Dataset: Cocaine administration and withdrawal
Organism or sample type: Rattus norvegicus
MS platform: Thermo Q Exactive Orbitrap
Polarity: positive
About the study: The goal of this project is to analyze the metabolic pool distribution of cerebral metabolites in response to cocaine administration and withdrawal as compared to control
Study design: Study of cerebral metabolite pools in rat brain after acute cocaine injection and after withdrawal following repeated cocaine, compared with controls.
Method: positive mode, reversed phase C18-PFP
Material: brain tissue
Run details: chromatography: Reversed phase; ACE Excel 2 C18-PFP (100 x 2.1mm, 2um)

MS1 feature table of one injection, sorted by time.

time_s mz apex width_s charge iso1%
320 680.1 5.7e4 6 - -
320 293.2 3.8e4 6 - -
320 885.3 3.3e4 5 - -
320 592.4 3.0e4 6 - -
320 304.1 8.3e4 2 - -
320 312.3 4.5e4 6 - -
320 309.3 4.5e4 3 - -
320 576.5 4.1e4 3 - -
320 287.1 3.5e4 13 - -
320 532.4 3.3e4 4 - -
320 620.4 3.2e4 2 - -
320 444.1 3.1e4 5 - -
320 580.2 3.0e4 8 - -
320 356.2 3.0e4 5 - -
321 661.0 7.9e4 3 - -
321 488.3 4.8e4 2 - -
321 405.4 4.7e4 3 - -
321 491.5 4.5e4 5 - -
321 638.1 4.0e4 3 1 50
321 237.1 7.0e4 2 - -
321 537.4 5.2e4 4 - -
321 444.5 4.3e4 3 - -
321 228.4 4.2e4 4 - -
321 564.2 9.6e4 3 - -
321 497.3 7.6e4 4 - -
321 214.4 5.2e4 2 - -
321 470.4 4.2e4 3 - -
321 514.4 2.9e4 8 - -
322 533.5 1.0e5 3 - -
322 254.1 8.7e4 2 - -
322 535.3 7.9e4 3 - -
322 236.3 7.9e4 3 - -
322 245.3 7.8e4 2 - -
322 548.2 7.2e4 3 1 56
322 244.3 6.4e4 3 - -
322 255.2 5.8e4 3 - -
322 931.8 5.2e4 2 - -
322 471.4 5.1e4 4 - -
322 550.1 3.9e4 4 - -
322 246.3 3.7e4 3 - -
322 468.4 3.5e4 4 - -
322 439.6 3.4e4 4 - -
322 342.2 7.8e4 2 - -
322 517.4 3.6e4 5 - -
322 348.3 3.4e4 2 - -
322 347.4 3.3e4 5 - -
322 514.0 2.8e4 5 - -
323 476.2 8.5e4 2 - -
323 518.4 7.8e4 2 1 36
323 266.2 6.6e4 2 - -
323 614.2 6.4e4 3 1 56
323 305.2 6.4e4 2 - -
323 536.3 6.2e4 3 - -
323 303.3 4.7e4 3 - -
323 540.2 4.1e4 7 - -
323 903.8 4.1e4 13 - -
323 880.0 2.8e4 7 - -
323 661.3 9.5e4 9 - -
323 271.3 6.9e4 2 - -
323 249.2 3.7e4 4 - -
323 613.4 2.9e4 3 - -
323 373.4 1.1e5 2 1 35
323 180.2 7.2e4 4 - -
323 663.4 5.7e4 5 - -
323 256.7 3.4e4 2 - -
323 274.3 3.3e4 3 - -
323 729.3 2.8e4 5 - -
323 668.4 2.7e4 3 - -
324 516.4 9.3e4 2 - -
324 681.0 8.3e4 2 1 35
324 664.4 6.6e4 3 1 39
324 323.3 5.1e4 4 - -
324 351.4 3.7e4 4 - -
324 686.5 3.7e4 4 - -
324 541.4 3.2e4 7 - -
324 474.3 6.1e4 2 - -
324 317.3 5.9e4 3 - -
324 477.4 3.3e4 8 - -
324 881.6 3.3e4 3 - -
325 640.3 1.1e5 3 - -
325 321.3 5.2e4 5 - -
325 299.2 5.1e4 5 - -
325 596.2 3.6e4 2 - -
325 513.5 2.7e4 4 - -
325 679.7 8.4e4 4 - -
325 639.6 6.1e4 3 - -
325 635.5 4.7e4 2 - -
325 301.1 4.3e4 4 - -
325 685.4 3.5e4 5 - -
325 690.0 3.1e4 7 - -
325 539.3 2.9e4 6 - -
325 674.4 2.9e4 6 - -
325 498.4 6.1e4 2 1 49
325 185.2 6.1e4 5 - -
325 722.4 5.6e4 4 1 53
325 419.4 5.5e4 3 - -
325 634.4 5.4e4 3 - -
325 186.2 5.1e4 5 - -
325 415.4 5.1e4 3 - -
325 459.4 5.0e4 2 1 47
